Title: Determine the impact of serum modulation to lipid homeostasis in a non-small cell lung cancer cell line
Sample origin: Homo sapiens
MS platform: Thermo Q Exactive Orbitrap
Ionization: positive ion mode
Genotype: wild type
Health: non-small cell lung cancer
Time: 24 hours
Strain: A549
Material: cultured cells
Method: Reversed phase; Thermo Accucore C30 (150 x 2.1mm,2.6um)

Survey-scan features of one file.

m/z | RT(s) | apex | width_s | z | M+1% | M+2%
755.635 | 1149 | 7.4e6 | 13 | 1 | 72 | -
721.594 | 1149 | 5.9e6 | 11 | 1 | 26 | -
731.627 | 1149 | 4.4e6 | 11 | - | - | -
753.628 | 1149 | 4.0e6 | 13 | 1 | 77 | -
769.615 | 1149 | 3.4e6 | 6 | - | - | -
767.608 | 1149 | 3.1e6 | 7 | - | - | -
771.688 | 1149 | 3.0e6 | 14 | 1 | 45 | 107
767.675 | 1149 | 2.8e6 | 14 | 1 | 43 | 91
765.601 | 1149 | 2.6e6 | 7 | - | - | -
779.714 | 1149 | 1.2e6 | 13 | 1 | 20 | 34
771.622 | 1149 | 1.2e6 | 5 | - | - | -
774.539 | 1149 | 2.3e6 | 7 | 1 | 48 | 11
599.575 | 1149 | 1.5e6 | 6 | 1 | 34 | -
597.568 | 1149 | 1.3e6 | 6 | 1 | 47 | -
601.581 | 1150 | 1.3e6 | 6 | 1 | 33 | -
611.615 | 1150 | 1.2e6 | 6 | 1 | 36 | -
768.587 | 1151 | 2.1e6 | 15 | 1 | 44 | -
613.550 | 1151 | 1.3e6 | 6 | 1 | 35 | 33
796.621 | 1155 | 5.2e6 | 10 | 1 | 46 | 12
599.610 | 1156 | 4.2e6 | 5 | 1 | 37 | 8
581.599 | 1156 | 1.9e6 | 5 | 1 | 38 | 7
794.708 | 1157 | 7.7e6 | 8 | - | - | -
770.570 | 1157 | 5.1e6 | 6 | 1 | 42 | -
799.632 | 1157 | 2.4e6 | 11 | 1 | 40 | 41
785.654 | 1158 | 3.0e6 | 7 | 1 | 44 | 12
795.711 | 1158 | 5.1e6 | 9 | 1 | 23 | 19
793.703 | 1158 | 4.0e6 | 9 | - | - | -
822.636 | 1158 | 1.3e6 | 15 | - | - | -
785.677 | 1159 | 3.7e6 | 9 | 1 | 48 | -
829.681 | 1159 | 3.1e6 | 13 | 1 | 70 | -
769.623 | 1159 | 1.4e6 | 9 | 1 | 74 | -
823.639 | 1159 | 1.2e6 | 13 | - | - | -
814.631 | 1159 | 2.1e7 | 11 | 1 | 51 | 37
817.641 | 1159 | 1.5e7 | 11 | 1 | 50 | 89
762.601 | 1159 | 9.3e6 | 9 | - | - | -
777.651 | 1159 | 7.6e6 | 9 | 1 | 52 | 104
765.611 | 1159 | 6.3e6 | 10 | 1 | 45 | 50
789.691 | 1159 | 5.6e6 | 9 | 1 | 43 | 92
781.665 | 1159 | 5.5e6 | 10 | 1 | 36 | 64
775.643 | 1159 | 4.9e6 | 7 | 1 | 64 | -
787.685 | 1159 | 4.4e6 | 10 | 1 | 57 | -
774.641 | 1159 | 2.6e6 | 7 | - | - | -
827.674 | 1159 | 2.1e6 | 12 | - | - | -
771.630 | 1159 | 2.1e6 | 9 | - | - | -
835.700 | 1159 | 1.8e6 | 13 | - | - | -
831.687 | 1160 | 3.4e6 | 14 | 1 | 55 | 89
773.637 | 1161 | 2.1e6 | 7 | - | - | -
828.677 | 1161 | 1.8e6 | 13 | - | - | -
826.670 | 1161 | 1.5e6 | 13 | - | - | -
825.646 | 1161 | 1.4e6 | 11 | 1 | 53 | 86
825.667 | 1161 | 1.2e6 | 15 | - | - | -
788.617 | 1162 | 6.6e7 | 11 | 1 | 52 | 32
791.626 | 1162 | 5.2e7 | 11 | 1 | 49 | 56
803.666 | 1162 | 3.4e7 | 11 | 1 | 63 | 98
807.679 | 1162 | 2.5e7 | 11 | 1 | 37 | 48
801.659 | 1162 | 2.5e7 | 11 | - | - | -
802.662 | 1162 | 2.1e7 | 11 | - | - | -
800.656 | 1162 | 1.7e7 | 11 | - | - | -
799.652 | 1162 | 1.5e7 | 11 | - | - | -
798.649 | 1162 | 1.0e7 | 11 | - | - | -
797.645 | 1162 | 8.1e6 | 11 | - | - | -
817.711 | 1162 | 7.1e6 | 11 | 1 | 49 | 93
815.705 | 1162 | 6.4e6 | 11 | 1 | 60 | -
811.691 | 1162 | 4.8e6 | 11 | 1 | 64 | 109
821.725 | 1162 | 4.4e6 | 11 | 1 | 31 | 56
810.597 | 1162 | 2.3e6 | 13 | 1 | 48 | 19
813.607 | 1162 | 1.7e6 | 12 | 1 | 47 | -
772.586 | 1163 | 1.7e6 | 7 | 1 | 45 | -
811.668 | 1164 | 9.8e6 | 10 | 1 | 45 | 25
756.602 | 1165 | 1.4e6 | 7 | - | - | -
757.606 | 1165 | 1.3e6 | 7 | - | - | -
746.570 | 1166 | 3.5e7 | 7 | 1 | 47 | 21
749.579 | 1166 | 6.8e6 | 6 | 1 | 41 | 42
758.607 | 1166 | 5.3e6 | 9 | 1 | 64 | -
760.616 | 1166 | 3.1e6 | 7 | - | - | -
761.619 | 1166 | 3.0e6 | 7 | 1 | 78 | 83
605.550 | 1166 | 1.8e6 | 6 | 1 | 41 | 16
765.632 | 1166 | 1.4e6 | 6 | 1 | 45 | 48
768.551 | 1166 | 2.4e6 | 7 | 1 | 48 | 14
832.240 | 1168 | 3.3e7 | 6 | 1 | 81 | 70
754.575 | 1168 | 2.9e6 | 7 | 1 | 45 | 21
716.559 | 1168 | 1.4e6 | 7 | 1 | 44 | -
603.572 | 1174 | 8.8e6 | 6 | 1 | 38 | 6
568.534 | 1174 | 1.4e6 | 5 | 1 | 34 | 7
608.528 | 1175 | 3.9e6 | 6 | 1 | 34 | 7
754.576 | 1181 | 1.7e6 | 6 | 1 | 41 | 31
565.569 | 1181 | 9.2e6 | 8 | 1 | 40 | 6
799.670 | 1183 | 2.5e6 | 9 | 1 | 36 | -
906.261 | 1190 | 2.5e7 | 6 | 1 | 87 | 77
730.575 | 1191 | 1.1e7 | 7 | 1 | 44 | 14
733.585 | 1191 | 3.1e6 | 6 | 1 | 34 | 34
752.557 | 1191 | 1.4e6 | 6 | 1 | 39 | 12
660.559 | 1193 | 3.1e6 | 5 | 1 | 35 | -
772.622 | 1194 | 1.7e7 | 15 | 1 | 50 | -
655.604 | 1194 | 1.1e7 | 5 | 1 | 45 | 8
613.631 | 1195 | 2.4e6 | 5 | 1 | 33 | -
611.625 | 1195 | 2.1e6 | 6 | 1 | 42 | -
615.638 | 1195 | 2.0e6 | 5 | 1 | 24 | -
601.591 | 1195 | 1.4e6 | 6 | 1 | 34 | -
330.330 | 1195 | 1.3e6 | 6 | - | - | -
617.644 | 1195 | 1.2e6 | 5 | 1 | 19 | -
607.611 | 1195 | 1.2e6 | 6 | 1 | 43 | -
627.607 | 1195 | 5.9e6 | 6 | 1 | 41 | 91
615.567 | 1195 | 3.7e6 | 6 | 1 | 33 | 29
631.620 | 1195 | 3.1e6 | 6 | 1 | 27 | 45
609.618 | 1195 | 1.7e6 | 5 | 1 | 43 | -
328.324 | 1195 | 1.6e6 | 6 | 1 | 18 | -
638.574 | 1195 | 1.5e6 | 7 | 1 | 36 | 11
603.598 | 1195 | 1.4e6 | 6 | 1 | 28 | -
326.317 | 1195 | 1.3e6 | 6 | 1 | 29 | -
632.562 | 1195 | 1.3e6 | 8 | 1 | 37 | -
316.284 | 1195 | 1.2e6 | 6 | 1 | 15 | -
625.600 | 1196 | 4.6e6 | 6 | 1 | 52 | -
342.299 | 1196 | 2.9e6 | 6 | 1 | 18 | 20
623.593 | 1196 | 2.6e6 | 6 | - | - | -
639.647 | 1196 | 2.5e6 | 6 | 1 | 37 | 92
637.640 | 1196 | 2.0e6 | 6 | 1 | 48 | -
643.660 | 1196 | 1.8e6 | 6 | 1 | 25 | 55
624.596 | 1196 | 1.8e6 | 6 | - | - | -
641.582 | 1197 | 3.7e6 | 6 | 1 | 34 | 37
612.556 | 1197 | 2.5e6 | 5 | 1 | 37 | 11
653.622 | 1197 | 1.5e6 | 6 | 1 | 44 | 102
635.633 | 1197 | 1.4e6 | 7 | 1 | 57 | -
657.635 | 1197 | 1.3e6 | 6 | 1 | 29 | 50
627.641 | 1200 | 8.5e6 | 6 | 1 | 43 | 8
609.631 | 1200 | 3.6e6 | 5 | 1 | 40 | 6
649.623 | 1200 | 2.5e6 | 5 | 1 | 38 | -
813.685 | 1202 | 7.3e7 | 10 | 1 | 54 | 22
774.636 | 1202 | 1.4e7 | 12 | 1 | 51 | 15
822.740 | 1202 | 8.2e6 | 9 | 1 | 45 | 10
777.647 | 1202 | 7.2e6 | 12 | 1 | 40 | 43
817.698 | 1202 | 6.5e6 | 8 | 1 | 40 | 62
748.622 | 1202 | 4.2e6 | 12 | 1 | 43 | 13
825.724 | 1202 | 3.4e6 | 8 | 1 | 48 | 106
823.718 | 1202 | 2.4e6 | 9 | 1 | 54 | -
751.632 | 1202 | 2.3e6 | 9 | 1 | 37 | 37
789.687 | 1202 | 2.2e6 | 8 | 1 | 41 | 86
821.710 | 1202 | 2.1e6 | 8 | 1 | 45 | -
763.672 | 1202 | 1.9e6 | 12 | 1 | 45 | 98
761.665 | 1202 | 1.6e6 | 9 | 1 | 47 | -
787.681 | 1202 | 1.4e6 | 6 | 1 | 59 | -
767.685 | 1202 | 1.3e6 | 9 | 1 | 33 | 60
833.750 | 1202 | 1.3e6 | 9 | 1 | 45 | 59
793.701 | 1202 | 1.3e6 | 11 | 1 | 38 | 51
835.666 | 1203 | 5.5e6 | 9 | 1 | 46 | 18
829.737 | 1203 | 3.2e6 | 9 | 1 | 42 | 71
681.619 | 1205 | 4.6e6 | 5 | 1 | 40 | 9
548.504 | 1206 | 2.6e6 | 6 | 1 | 37 | 6
980.279 | 1209 | 1.8e7 | 6 | 1 | 95 | 88
842.663 | 1209 | 1.3e6 | 13 | 1 | 53 | 56
809.651 | 1212 | 1.2e6 | 10 | 1 | 48 | -
787.670 | 1212 | 1.8e7 | 10 | 1 | 49 | 17
816.648 | 1212 | 1.8e6 | 13 | 1 | 44 | 38
636.559 | 1218 | 5.0e6 | 6 | 1 | 40 | 7
596.566 | 1218 | 2.0e6 | 5 | 1 | 38 | 7
631.604 | 1218 | 1.2e7 | 6 | 1 | 44 | 8
344.321 | 1218 | 1.2e6 | 5 | 1 | 20 | -
815.699 | 1222 | 8.8e6 | 10 | 1 | 41 | -
1054.299 | 1228 | 1.2e7 | 6 | 1 | 103 | 102
593.598 | 1228 | 7.9e6 | 7 | 1 | 42 | 7
789.685 | 1229 | 2.6e6 | 11 | 1 | 43 | 16
508.546 | 1233 | 1.8e6 | 5 | 1 | 31 | 5
831.696 | 1237 | 2.6e6 | 10 | 1 | 46 | 19
801.685 | 1238 | 3.4e6 | 11 | 1 | 46 | 17
828.694 | 1238 | 6.0e6 | 5 | 1 | 46 | 11
834.713 | 1238 | 2.4e6 | 5 | 1 | 44 | 43
614.572 | 1239 | 1.7e6 | 6 | 1 | 36 | -
657.644 | 1239 | 1.5e6 | 6 | 1 | 39 | 86
655.673 | 1240 | 1.4e7 | 6 | 1 | 47 | 9
637.663 | 1240 | 5.4e6 | 6 | 1 | 42 | 6
677.655 | 1241 | 3.5e6 | 6 | 1 | 38 | 7
648.629 | 1242 | 1.9e6 | 6 | 1 | 42 | 24
1128.318 | 1243 | 1.1e7 | 6 | 1 | 110 | 109
841.716 | 1252 | 2.0e6 | 12 | 1 | 49 | 16
817.707 | 1256 | 7.3e6 | 10 | 1 | 25 | -
821.720 | 1256 | 1.7e6 | 10 | - | - | -
827.740 | 1256 | 1.5e6 | 10 | 1 | 53 | -
835.766 | 1256 | 1.3e6 | 10 | 1 | 42 | 62
829.747 | 1257 | 2.0e6 | 10 | 1 | 46 | 110
815.701 | 1258 | 3.1e7 | 12 | 1 | 54 | -
1202.335 | 1258 | 1.1e7 | 5 | 1 | 118 | -
837.682 | 1258 | 2.3e6 | 11 | - | - | -
819.713 | 1258 | 2.2e6 | 11 | 1 | 45 | -
833.760 | 1258 | 1.6e6 | 10 | 1 | 47 | -
1277.355 | 1271 | 1.0e7 | 6 | 1 | 107 | 76
1276.355 | 1271 | 7.7e6 | 6 | - | - | -
536.577 | 1273 | 1.7e6 | 5 | 1 | 34 | 6
565.604 | 1278 | 2.4e6 | 5 | 1 | 30 | 6
642.603 | 1278 | 1.3e6 | 6 | 1 | 38 | 8
1351.374 | 1283 | 8.4e6 | 5 | 1 | 110 | 83
1350.373 | 1283 | 6.1e6 | 5 | - | - | -
650.644 | 1287 | 1.4e6 | 5 | 1 | 44 | 46
699.595 | 1294 | 2.9e7 | 6 | 1 | 47 | 10
721.577 | 1294 | 5.4e6 | 6 | 1 | 41 | 7
584.561 | 1311 | 1.6e6 | 6 | 1 | 39 | 6
882.734 | 1319 | 2.8e6 | 5 | 1 | 58 | 16
731.692 | 1330 | 1.1e7 | 6 | 1 | 47 | 10
736.647 | 1330 | 1.3e6 | 6 | 1 | 44 | 9
762.662 | 1330 | 2.8e6 | 6 | 1 | 42 | 10
757.707 | 1331 | 2.1e7 | 6 | 1 | 51 | 12
790.693 | 1365 | 3.4e6 | 5 | 1 | 45 | 11
785.738 | 1366 | 2.5e7 | 6 | 1 | 52 | 13
923.780 | 1367 | 1.8e6 | 8 | 1 | 58 | 37
920.769 | 1367 | 1.3e6 | 8 | 1 | 60 | 24
894.754 | 1368 | 1.2e6 | 8 | 1 | 62 | 21
897.764 | 1369 | 1.2e6 | 8 | 1 | 58 | 37
880.718 | 1369 | 4.2e6 | 6 | 1 | 57 | 17
948.801 | 1405 | 3.9e6 | 7 | 1 | 65 | 27
951.811 | 1406 | 4.9e6 | 7 | 1 | 57 | 39
922.786 | 1407 | 5.1e6 | 6 | 1 | 64 | 26
925.796 | 1407 | 4.8e6 | 6 | 1 | 59 | 37
937.835 | 1407 | 3.0e6 | 6 | 1 | 53 | 77
935.829 | 1407 | 2.5e6 | 6 | 1 | 66 | -
933.822 | 1407 | 1.8e6 | 6 | 1 | 69 | -
941.848 | 1407 | 1.3e6 | 7 | 1 | 45 | 53
813.770 | 1410 | 2.9e7 | 6 | 1 | 55 | 15
818.724 | 1410 | 3.3e6 | 7 | 1 | 49 | 14
924.801 | 1423 | 1.7e6 | 8 | 1 | 62 | -
874.785 | 1425 | 2.1e6 | 15 | 1 | 57 | 27
877.795 | 1426 | 3.9e6 | 11 | 1 | 53 | 42
889.835 | 1426 | 1.9e6 | 13 | 1 | 59 | 95
893.848 | 1426 | 1.2e6 | 14 | 1 | 53 | 68
887.828 | 1427 | 1.4e6 | 14 | 1 | 78 | -
871.846 | 1427 | 2.4e6 | 10 | 1 | 63 | -
863.820 | 1428 | 4.4e6 | 9 | 1 | 52 | 76
851.780 | 1428 | 4.1e6 | 9 | 1 | 54 | 39
861.813 | 1428 | 4.0e6 | 9 | 1 | 57 | -
848.770 | 1428 | 3.3e6 | 11 | 1 | 57 | 24
873.853 | 1428 | 2.8e6 | 10 | 1 | 56 | 104
859.806 | 1428 | 2.7e6 | 9 | 1 | 76 | -
857.799 | 1428 | 1.6e6 | 9 | 1 | 87 | -
881.879 | 1428 | 1.4e6 | 11 | 1 | 43 | 65
877.866 | 1428 | 2.5e6 | 10 | 1 | 51 | 76
867.833 | 1428 | 2.5e6 | 10 | 1 | 53 | 85
849.844 | 1429 | 2.4e6 | 9 | 1 | 53 | 85
833.791 | 1430 | 1.4e6 | 8 | 1 | 81 | -
825.764 | 1430 | 1.3e6 | 8 | 1 | 63 | 43
845.831 | 1431 | 2.4e6 | 8 | 1 | 58 | 104
839.811 | 1431 | 2.2e6 | 7 | 1 | 51 | 79
835.798 | 1431 | 2.1e6 | 7 | 1 | 62 | 109
843.824 | 1431 | 2.1e6 | 8 | 1 | 63 | -
822.754 | 1431 | 1.6e6 | 10 | 1 | 55 | 21
853.857 | 1431 | 1.5e6 | 8 | 1 | 49 | 78
950.816 | 1432 | 1.7e6 | 7 | 1 | 65 | 35
953.826 | 1433 | 1.2e6 | 7 | 1 | 61 | 64
796.738 | 1433 | 2.3e6 | 7 | 1 | 54 | 14
893.833 | 1445 | 1.4e7 | 7 | 1 | 60 | 15
898.788 | 1445 | 1.4e6 | 6 | 1 | 56 | -
841.801 | 1449 | 3.2e7 | 6 | 1 | 57 | 16
846.756 | 1449 | 3.5e6 | 6 | 1 | 49 | -
953.827 | 1450 | 1.6e6 | 7 | 1 | 55 | 65
950.816 | 1450 | 1.5e6 | 6 | 1 | 64 | -
919.848 | 1451 | 9.9e6 | 6 | 1 | 59 | 16
924.802 | 1452 | 1.2e6 | 8 | 1 | 64 | -
867.817 | 1456 | 2.1e7 | 7 | 1 | 59 | 16
872.772 | 1456 | 2.4e6 | 6 | 1 | 55 | -
905.827 | 1468 | 9.0e6 | 7 | 1 | 56 | 51
902.816 | 1468 | 6.0e6 | 7 | 1 | 56 | 28
917.866 | 1468 | 2.7e6 | 9 | 1 | 62 | 100
921.879 | 1468 | 2.4e6 | 8 | 1 | 48 | 58
915.859 | 1468 | 2.2e6 | 9 | 1 | 68 | -
913.852 | 1468 | 1.3e6 | 9 | 1 | 92 | -
879.811 | 1470 | 1.3e7 | 7 | 1 | 57 | 47
891.851 | 1470 | 1.1e7 | 7 | 1 | 54 | 89
876.801 | 1470 | 1.1e7 | 7 | 1 | 62 | 29
889.844 | 1470 | 9.2e6 | 7 | 1 | 71 | -
895.864 | 1470 | 6.7e6 | 7 | 1 | 46 | 61
887.838 | 1470 | 5.8e6 | 7 | 1 | 88 | -
907.903 | 1470 | 4.1e6 | 8 | 1 | 49 | 70
885.831 | 1470 | 3.5e6 | 7 | - | - | -
886.834 | 1470 | 3.3e6 | 7 | - | - | -
883.824 | 1470 | 2.5e6 | 7 | 1 | 80 | -
903.890 | 1471 | 5.3e6 | 7 | 1 | 61 | 92
901.884 | 1471 | 4.8e6 | 7 | 1 | 62 | -
899.877 | 1471 | 4.0e6 | 8 | 1 | 78 | -
911.916 | 1471 | 1.9e6 | 8 | 1 | 49 | 73
915.930 | 1471 | 1.2e6 | 8 | 1 | 60 | 91
857.809 | 1473 | 1.3e6 | 7 | - | - | -
568.296 | 1474 | 7.3e7 | 1133 | 1 | 29 | -
865.836 | 1474 | 6.8e6 | 6 | 1 | 55 | 90
875.869 | 1474 | 6.7e6 | 6 | 1 | 56 | 106
879.882 | 1474 | 6.4e6 | 7 | 1 | 45 | 75
863.829 | 1474 | 6.1e6 | 6 | 1 | 67 | -
873.862 | 1474 | 5.8e6 | 6 | 1 | 63 | -
869.849 | 1474 | 5.4e6 | 6 | 1 | 52 | 83
850.785 | 1474 | 5.2e6 | 6 | 1 | 53 | 24
853.795 | 1474 | 4.8e6 | 6 | 1 | 58 | 40
861.822 | 1474 | 4.3e6 | 6 | 1 | 84 | -
883.895 | 1474 | 3.4e6 | 7 | 1 | 41 | 69
860.819 | 1474 | 2.5e6 | 6 | - | - | -
859.815 | 1474 | 2.4e6 | 6 | - | - | -
887.908 | 1474 | 2.1e6 | 7 | 1 | 61 | 98
816.422 | 1474 | 2.0e6 | 845 | - | - | -
858.812 | 1474 | 1.4e6 | 6 | - | - | -
891.921 | 1474 | 1.9e6 | 7 | 1 | 49 | 84
849.854 | 1478 | 1.5e6 | 6 | 1 | 53 | 100
853.867 | 1478 | 1.5e6 | 6 | 1 | 47 | 89
847.847 | 1478 | 1.3e6 | 7 | 1 | 58 | -
824.770 | 1478 | 4.3e6 | 7 | 1 | 58 | 17
947.880 | 1492 | 3.3e6 | 6 | 1 | 53 | 16
369.351 | 1497 | 3.2e6 | 8 | 1 | 28 | 4
719.573 | 1497 | 1.9e6 | 7 | 1 | 54 | 16
714.618 | 1497 | 1.5e7 | 8 | 1 | 53 | 13
933.858 | 1510 | 1.4e6 | 8 | 1 | 59 | 102
933.929 | 1516 | 1.3e6 | 9 | 1 | 54 | 95
907.843 | 1517 | 4.5e6 | 8 | 1 | 53 | 70
904.833 | 1517 | 3.4e6 | 8 | 1 | 63 | 33
921.889 | 1517 | 3.0e6 | 9 | 1 | 53 | 78
919.883 | 1517 | 2.7e6 | 9 | 1 | 64 | -
917.876 | 1517 | 2.1e6 | 9 | 1 | 72 | -
925.902 | 1517 | 1.4e6 | 9 | 1 | 53 | 67
915.869 | 1517 | 1.3e6 | 9 | 1 | 87 | -
891.861 | 1520 | 2.5e6 | 7 | 1 | 69 | -
901.894 | 1520 | 1.8e6 | 8 | 1 | 64 | -
690.618 | 1521 | 4.1e6 | 7 | 1 | 46 | 11
893.867 | 1521 | 3.1e6 | 8 | 1 | 60 | 106
878.817 | 1521 | 2.8e6 | 7 | 1 | 55 | 25
881.827 | 1521 | 2.8e6 | 7 | 1 | 53 | 58
905.907 | 1521 | 2.5e6 | 7 | 1 | 57 | 101
897.881 | 1521 | 2.4e6 | 7 | 1 | 50 | 73
903.901 | 1521 | 2.1e6 | 7 | 1 | 65 | -
909.920 | 1521 | 2.0e6 | 8 | 1 | 48 | 72
889.854 | 1521 | 1.5e6 | 7 | 1 | 90 | -
369.351 | 1521 | 1.4e6 | 9 | 1 | 30 | -
852.802 | 1525 | 2.1e6 | 8 | 1 | 55 | 17
647.647 | 1548 | 3.0e6 | 7 | 1 | 42 | 8
640.603 | 1551 | 2.1e6 | 8 | 1 | 41 | 9
369.351 | 1554 | 2.5e6 | 15 | 1 | 26 | 4
666.618 | 1556 | 3.7e6 | 8 | 1 | 44 | 13
699.678 | 1558 | 7.0e6 | 7 | 1 | 49 | 11
376.395 | 1559 | 2.0e6 | 10 | 1 | 28 | 4
725.693 | 1564 | 3.9e6 | 6 | 1 | 50 | 11
880.833 | 1575 | 1.4e6 | 8 | 1 | 54 | 20
675.677 | 1606 | 3.9e6 | 7 | 1 | 45 | 10
376.395 | 1606 | 1.9e6 | 8 | 1 | 28 | 4
668.634 | 1610 | 1.0e7 | 8 | 1 | 48 | 16
369.351 | 1610 | 6.0e6 | 8 | 1 | 29 | 3
1319.233 | 1610 | 1.2e6 | 6 | 1 | 103 | 61
642.618 | 1624 | 1.7e6 | 8 | 1 | 44 | 11
320.170 | 1662 | 1.2e7 | 981 | 1 | 15 | -
640.317 | 1717 | 4.8e6 | 983 | - | - | -
338.341 | 1717 | 3.0e6 | 874 | 1 | 22 | -
570.301 | 1819 | 4.6e6 | 982 | - | - | -
641.320 | 1843 | 1.3e6 | 982 | - | - | -
392.191 | 1872 | 5.2e6 | 981 | 1 | 18 | -
514.286 | 1872 | 2.4e6 | 986 | 1 | 21 | -
239.106 | 2063 | 9.8e6 | 68 | 1 | 8 | -
283.070 | 2063 | 2.3e6 | 67 | - | - | -
261.088 | 2070 | 2.4e6 | 65 | - | - | -
255.101 | 2070 | 1.4e6 | 57 | - | - | -
573.251 | 2088 | 6.9e6 | 42 | 1 | 26 | -
325.125 | 2088 | 4.6e6 | 65 | 1 | 14 | -
589.225 | 2088 | 2.0e6 | 38 | 1 | 26 | 8
397.146 | 2088 | 1.6e6 | 65 | 1 | 15 | -
